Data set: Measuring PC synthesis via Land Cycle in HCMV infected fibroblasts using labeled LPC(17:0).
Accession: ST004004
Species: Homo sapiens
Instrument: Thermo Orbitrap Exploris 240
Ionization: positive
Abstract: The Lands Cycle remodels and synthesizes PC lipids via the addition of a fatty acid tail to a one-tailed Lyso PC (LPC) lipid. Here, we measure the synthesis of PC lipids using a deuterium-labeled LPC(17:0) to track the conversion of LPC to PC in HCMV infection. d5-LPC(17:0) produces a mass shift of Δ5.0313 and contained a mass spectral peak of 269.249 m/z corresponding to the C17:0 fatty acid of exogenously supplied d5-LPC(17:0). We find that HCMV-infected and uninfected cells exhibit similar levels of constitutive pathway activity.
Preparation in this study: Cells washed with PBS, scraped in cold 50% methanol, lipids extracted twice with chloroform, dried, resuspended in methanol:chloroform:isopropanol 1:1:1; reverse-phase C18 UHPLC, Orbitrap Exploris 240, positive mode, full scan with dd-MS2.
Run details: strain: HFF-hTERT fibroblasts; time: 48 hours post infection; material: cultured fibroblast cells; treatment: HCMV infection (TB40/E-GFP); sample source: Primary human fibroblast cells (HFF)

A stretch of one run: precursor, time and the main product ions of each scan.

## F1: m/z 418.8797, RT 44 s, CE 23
380.6672:69
279.3257:49
229.2513:52
212.9217:46
202.0657:100

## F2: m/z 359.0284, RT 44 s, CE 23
242.8383:85
173.1345:85
71.0889:87
63.9027:100

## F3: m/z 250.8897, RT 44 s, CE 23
193.9852:42
178.1784:43
135.0803:100
117.0913:59
69.9951:40

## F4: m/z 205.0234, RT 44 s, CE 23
205.0230:100
203.1939:13
176.0419:12
110.9573:13
88.9782:27
63.0373:14
60.0027:13
53.0827:15

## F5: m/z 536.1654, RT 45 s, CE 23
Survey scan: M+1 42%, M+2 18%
514.7748:27
415.0353:47
370.1268:33
303.7357:25
299.0617:100
281.0520:28
103.0804:28
103.0664:26
92.0211:28
75.8945:26
65.0967:27

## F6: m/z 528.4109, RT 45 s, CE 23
219.0188:86
209.0311:84
159.1027:71
150.8789:86
147.0368:82
133.9451:80
125.0992:83
111.9485:82
76.1012:100

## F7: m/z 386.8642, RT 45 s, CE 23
266.1973:93
121.3401:94
91.0584:98
87.5309:82
68.6563:100
66.9001:94

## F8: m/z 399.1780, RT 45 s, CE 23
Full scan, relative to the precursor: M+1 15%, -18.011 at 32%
399.1778:100
246.9336:3
179.2008:2
166.9563:2
92.9340:2
72.0833:3
50.9581:2

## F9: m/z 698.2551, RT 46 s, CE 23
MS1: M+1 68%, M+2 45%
369.1219:70
364.7162:36
328.6920:40
295.1032:78
239.0952:100
221.0847:65
215.9175:39
202.0890:70

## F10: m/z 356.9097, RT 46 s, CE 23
202.9193:92
139.8682:85
122.9933:79
73.0467:100
64.9311:72
53.0220:86

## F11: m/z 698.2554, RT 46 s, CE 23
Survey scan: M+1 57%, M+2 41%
523.5331:73
416.0031:77
211.0391:72
83.9590:100
79.8814:75

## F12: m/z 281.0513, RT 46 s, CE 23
281.0519:100
259.5782:48
257.5735:43
232.3497:41
178.6866:44
135.2216:49
113.6563:50
107.9372:55
106.4341:45
103.3902:43
87.4060:45
85.9447:47
78.8244:48
60.8001:47

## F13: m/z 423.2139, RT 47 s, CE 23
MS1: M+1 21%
423.2140:100
186.2225:8
158.7840:8
124.3905:7
118.6050:7
68.0468:7
51.4028:7
50.3843:8

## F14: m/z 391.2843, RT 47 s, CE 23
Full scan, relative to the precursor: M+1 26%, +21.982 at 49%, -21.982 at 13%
289.9142:54
202.0656:100
193.1853:73
129.1412:59

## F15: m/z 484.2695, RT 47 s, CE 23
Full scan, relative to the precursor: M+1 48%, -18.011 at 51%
484.2756:100
415.7662:34
175.1186:32
168.9455:30
108.8903:36
107.9992:36
94.9366:35
76.0401:36
75.9120:34

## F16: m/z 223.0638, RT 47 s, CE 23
223.0634:100
194.8607:13
149.8102:11
116.0131:10
65.0215:12
62.9243:14

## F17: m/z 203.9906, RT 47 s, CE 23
203.9905:100
157.9368:15
88.9781:20

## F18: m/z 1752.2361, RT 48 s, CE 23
857.2246:96
639.6317:96
267.7120:100
224.6390:83

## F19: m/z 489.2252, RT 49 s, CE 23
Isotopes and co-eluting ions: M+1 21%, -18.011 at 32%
489.2244:100
163.0368:7
114.8952:7
102.0102:8

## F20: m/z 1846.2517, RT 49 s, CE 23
1095.4365:88
882.5322:86
445.7024:100
378.4926:77
171.1343:89

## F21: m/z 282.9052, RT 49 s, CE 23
232.0403:100
103.9166:70
95.8639:73

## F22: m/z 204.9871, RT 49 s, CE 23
204.9865:100
137.1568:10
136.0552:9
88.9781:11

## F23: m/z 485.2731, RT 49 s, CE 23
328.7836:93
289.4466:93
169.8813:93
167.6073:82
116.0604:100
108.6589:84
89.8360:92
83.8047:92

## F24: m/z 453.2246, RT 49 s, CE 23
453.2247:100
341.1485:32
326.6897:29
237.1933:29
159.9055:29
141.1126:32
97.9543:30
88.8867:36
68.0761:39

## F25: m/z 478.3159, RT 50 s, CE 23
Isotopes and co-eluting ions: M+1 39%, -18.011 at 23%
475.3681:77
418.1178:84
401.7385:100
360.0203:79
325.0574:94
310.2549:87
300.8479:87
291.2248:96
61.9947:86

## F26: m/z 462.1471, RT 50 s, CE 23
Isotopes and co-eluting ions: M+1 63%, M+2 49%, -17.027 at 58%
340.0138:51
284.2837:46
202.0655:100
170.0399:48
162.8383:41

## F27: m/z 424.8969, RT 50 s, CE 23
400.3357:66
168.9745:60
108.9475:100
88.9781:62
71.1059:74
65.0277:63
51.9174:70

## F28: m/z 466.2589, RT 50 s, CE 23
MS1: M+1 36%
410.9080:100
325.1877:93
136.7439:86
75.9093:89
59.4035:88
54.2542:86

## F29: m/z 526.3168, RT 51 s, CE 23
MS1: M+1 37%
501.2926:100
399.8691:87
281.1966:86
118.9410:79
70.1017:76

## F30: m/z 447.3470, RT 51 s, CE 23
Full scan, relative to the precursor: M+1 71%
365.4249:79
217.1323:81
170.2858:81
87.9873:73
76.6089:69
71.3666:100
